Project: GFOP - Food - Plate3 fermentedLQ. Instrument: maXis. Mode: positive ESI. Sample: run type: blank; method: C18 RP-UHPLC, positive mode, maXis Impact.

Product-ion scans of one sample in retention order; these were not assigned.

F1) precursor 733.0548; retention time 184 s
644.011:82 623.036:21 622.028:100 602.021:15 377.018:65 149.012:32 131.001:14

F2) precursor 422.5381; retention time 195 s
376.514:22 317.491:25 297.490:25 167.022:57 149.012:88 131.001:100

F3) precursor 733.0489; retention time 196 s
644.994:11 644.009:100 623.040:21 622.028:92 377.016:29 167.022:27 149.011:46 131.001:18 115.036:19

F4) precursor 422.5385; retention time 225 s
376.515:20 337.502:25 317.483:20 297.486:32 276.477:14 167.022:36 149.012:100 131.000:62

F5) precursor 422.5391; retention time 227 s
167.018:25 149.013:65 131.001:100 116.987:21

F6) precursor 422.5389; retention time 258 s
307.992:19 167.025:40 149.011:100 131.001:86 112.994:16

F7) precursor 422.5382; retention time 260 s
393.968:14 167.023:21 149.011:100 131.002:81

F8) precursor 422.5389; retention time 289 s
415.968:11 393.965:11 167.020:29 149.012:100 131.001:54 112.991:27

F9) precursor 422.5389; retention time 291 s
393.965:18 167.019:54 149.011:100 131.001:79 112.992:14

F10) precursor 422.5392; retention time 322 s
167.022:33 149.011:100 131.002:89 112.988:22

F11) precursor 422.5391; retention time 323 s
393.965:14 167.020:25 149.011:100 134.997:16 131.001:86

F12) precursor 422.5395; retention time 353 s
377.006:18 294.958:18 167.022:48 149.012:85 131.001:100 58.964:17

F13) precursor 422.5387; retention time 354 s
167.022:43 150.017:17 149.010:78 131.001:100

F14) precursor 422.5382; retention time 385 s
328.494:17 167.020:50 149.012:100 131.001:53

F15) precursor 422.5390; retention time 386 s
376.514:34 307.493:27 288.488:32 167.021:25 149.011:91 131.003:100

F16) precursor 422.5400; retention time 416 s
393.972:25 167.022:61 149.014:100 131.001:92

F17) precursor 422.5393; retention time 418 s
376.517:27 317.494:16 299.484:20 289.480:18 167.022:32 149.013:100 130.999:69

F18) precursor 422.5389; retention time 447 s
415.976:17 167.023:53 149.011:100 131.001:75 112.990:16

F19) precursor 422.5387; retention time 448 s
167.025:57 149.012:76 130.999:100 98.974:23

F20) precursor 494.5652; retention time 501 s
494.566:100 441.215:6 419.222:5 364.179:4 363.171:17 307.112:6 251.047:6 242.285:4

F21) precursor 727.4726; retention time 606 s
727.469:100

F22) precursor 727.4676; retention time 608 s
727.472:100 704.474:8 591.371:5 284.812:6 200.124:5

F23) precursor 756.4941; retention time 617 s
756.492:100 591.376:5 337.106:5 184.072:8

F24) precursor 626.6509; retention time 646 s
625.038:8 624.033:83 623.032:100 622.031:7 542.007:7 541.008:14 478.990:4 477.993:5 190.902:8

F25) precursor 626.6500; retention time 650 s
625.040:9 624.033:71 623.030:100 559.020:5 541.011:15 540.003:5 479.985:4 478.988:4 190.901:5

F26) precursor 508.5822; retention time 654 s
508.584:100 203.051:7

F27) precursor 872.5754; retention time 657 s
872.578:100 823.549:3 766.509:3 765.497:4 649.417:3 591.372:5 475.283:5 417.242:4 337.103:4 208.906:3 203.050:8 190.902:11 157.123:3 99.081:3 87.041:3

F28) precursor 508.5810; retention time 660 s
508.583:100 203.052:5

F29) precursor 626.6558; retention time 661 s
625.039:9 624.377:6 624.033:57 623.375:10 623.034:100 559.021:8 542.011:8 541.010:13 478.988:7 476.999:5 455.991:4 190.899:6

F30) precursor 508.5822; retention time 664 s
508.584:100 507.333:5 507.306:3

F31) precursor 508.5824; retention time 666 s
508.582:100 203.050:4

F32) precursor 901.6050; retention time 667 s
901.597:100 899.639:3 899.124:2 881.586:2 823.547:3 765.501:2 707.450:2 649.410:4 591.360:2 533.332:3 476.289:2 475.287:4 417.250:3 337.107:3 206.143:2 117.088:2 99.080:2 87.044:2

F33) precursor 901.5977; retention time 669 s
901.598:100 899.631:5 899.123:6 707.458:10 591.376:8 533.337:5 359.205:5 200.121:5

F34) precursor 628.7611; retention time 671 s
628.758:100 447.297:4 380.245:5

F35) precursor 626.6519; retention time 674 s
625.042:9 624.373:7 624.034:85 623.382:13 623.034:100 559.016:6 542.012:10 541.009:13 540.000:8 467.313:8 456.988:6 389.262:6 190.903:9

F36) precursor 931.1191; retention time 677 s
931.119:100 928.637:5 766.499:2 765.492:3 709.450:2 707.446:3 650.416:4 649.412:3 591.373:4 533.329:3 475.290:4 417.245:3 359.203:3 258.162:3 190.902:2 115.074:3

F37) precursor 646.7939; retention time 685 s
505.333:17 438.294:28 380.241:18 337.107:100

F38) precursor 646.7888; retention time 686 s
632.760:26 505.334:27 447.296:32 438.292:25 337.106:100

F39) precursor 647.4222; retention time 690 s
647.423:100 632.751:7 632.425:8 632.087:7 563.380:5 467.806:6 447.291:5 389.251:6 337.104:38 134.997:5 80.948:5

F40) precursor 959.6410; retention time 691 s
959.639:100 957.664:7 957.169:6 765.500:5 708.466:5 707.459:6 649.418:6 87.045:6

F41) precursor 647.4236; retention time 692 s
647.424:100 632.430:7 505.336:8 337.108:49 268.821:7

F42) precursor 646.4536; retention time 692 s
632.416:33 505.339:33 337.104:100 203.047:36 172.981:44 135.002:51

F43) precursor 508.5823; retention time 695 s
508.582:100 203.055:3 135.002:4

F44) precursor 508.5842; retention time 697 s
508.582:100 203.051:4 135.000:3 132.985:2

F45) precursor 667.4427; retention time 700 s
667.446:100 651.758:5 651.449:4 649.415:3 591.372:3 510.325:3 475.287:3 453.298:2 452.287:4 423.267:4 409.264:4 394.247:3 134.999:3

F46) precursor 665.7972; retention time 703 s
651.769:74 651.441:100 641.420:31 539.843:29 533.328:33 510.828:33 475.294:75 447.303:34 417.250:40 394.244:34 389.251:30 184.982:29 158.962:73 135.002:31

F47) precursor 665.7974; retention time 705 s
651.773:59 505.335:61 475.293:65 447.289:55 438.280:100 389.250:73 158.964:87

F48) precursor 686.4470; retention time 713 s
686.451:100 684.700:3 671.439:4 671.118:6 670.785:6 626.417:3 591.369:4 533.331:5 481.303:4 475.291:4 452.291:3 423.266:5 417.252:5 394.244:5

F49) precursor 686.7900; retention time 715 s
686.790:100 684.433:6 683.437:7 671.453:4 671.112:10 670.777:5 649.412:5 539.342:4 533.329:5 481.305:6 475.291:9 452.279:4 423.764:5 423.266:5

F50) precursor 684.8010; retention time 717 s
671.462:79 671.118:100 670.784:91 649.414:76 423.268:85 417.241:86

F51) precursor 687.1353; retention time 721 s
687.135:100 685.433:14 684.698:5 683.434:4 505.318:4

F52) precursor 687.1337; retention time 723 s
687.134:100 685.434:23 684.698:5 621.419:6

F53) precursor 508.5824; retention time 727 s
508.583:100 507.331:3

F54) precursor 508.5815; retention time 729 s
508.581:100 256.303:2

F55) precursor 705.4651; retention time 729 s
705.464:100 690.459:7 690.141:6 481.806:6 418.242:5

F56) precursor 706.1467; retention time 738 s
706.148:100 366.143:5

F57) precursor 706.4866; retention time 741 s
706.486:100 505.335:5 409.268:7

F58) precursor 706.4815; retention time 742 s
706.483:100 365.132:7 135.001:6

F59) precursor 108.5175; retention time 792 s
106.013:45 102.946:46 101.950:53 99.946:27 97.009:100 90.947:40 88.005:51 57.938:44

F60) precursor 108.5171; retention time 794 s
106.014:25 102.955:21 101.951:13 99.947:32 97.010:100 90.948:11 88.003:26 87.002:10 72.936:11 57.937:49

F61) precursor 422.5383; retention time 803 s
327.934:17 234.894:16 167.026:41 149.012:94 131.000:100 112.990:34

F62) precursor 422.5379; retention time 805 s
415.965:23 278.930:17 234.898:16 167.021:40 149.010:100 131.000:89
